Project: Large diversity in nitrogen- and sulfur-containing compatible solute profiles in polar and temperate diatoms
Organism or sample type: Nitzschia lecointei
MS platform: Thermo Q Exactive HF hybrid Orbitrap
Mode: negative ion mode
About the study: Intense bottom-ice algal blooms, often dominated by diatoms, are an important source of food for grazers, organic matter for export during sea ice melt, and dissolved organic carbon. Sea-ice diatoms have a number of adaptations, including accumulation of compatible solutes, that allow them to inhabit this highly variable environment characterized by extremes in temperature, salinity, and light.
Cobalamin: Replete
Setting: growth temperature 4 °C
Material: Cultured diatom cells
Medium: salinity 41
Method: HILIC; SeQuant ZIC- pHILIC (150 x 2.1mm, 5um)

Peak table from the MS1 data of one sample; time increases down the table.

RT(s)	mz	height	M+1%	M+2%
855	250.943	1.3e5	-	-
855	212.989	1.1e5	-	-
855	100.039	1.1e5	-	-
856	129.018	3.7e5	-	-
856	193.024	3.3e5	-	-
856	456.810	1.4e5	-	-
857	60.947	4.1e5	-	-
857	72.008	1.6e5	-	-
857	166.974	1.4e5	-	-
857	352.824	1.3e5	-	-
858	85.028	3.0e5	-	-
858	103.998	1.4e5	-	-
858	112.984	1.1e5	-	-
859	175.062	6.7e5	-	-
859	150.067	6.0e5	-	-
859	133.051	5.9e5	-	-
859	123.055	5.8e5	-	-
859	159.067	5.5e5	-	-
859	147.067	5.0e5	-	-
859	124.051	4.6e5	-	-
859	93.008	4.5e5	-	-
859	121.040	4.4e5	-	-
859	144.056	4.2e5	-	-
859	110.035	4.1e5	-	-
859	95.024	4.1e5	-	-
859	202.073	4.1e5	-	-
859	146.072	4.0e5	-	-
859	162.067	3.8e5	-	-
859	177.078	3.6e5	-	-
859	187.062	3.6e5	-	-
859	173.083	3.3e5	-	-
859	133.040	3.2e5	-	-
859	198.078	3.1e5	-	-
859	116.024	3.0e5	-	-
859	119.024	2.7e5	-	-
859	146.035	2.6e5	-	-
859	61.005	2.5e5	-	-
859	89.013	2.5e5	-	-
859	203.094	1.8e5	-	-
859	161.083	1.8e5	-	-
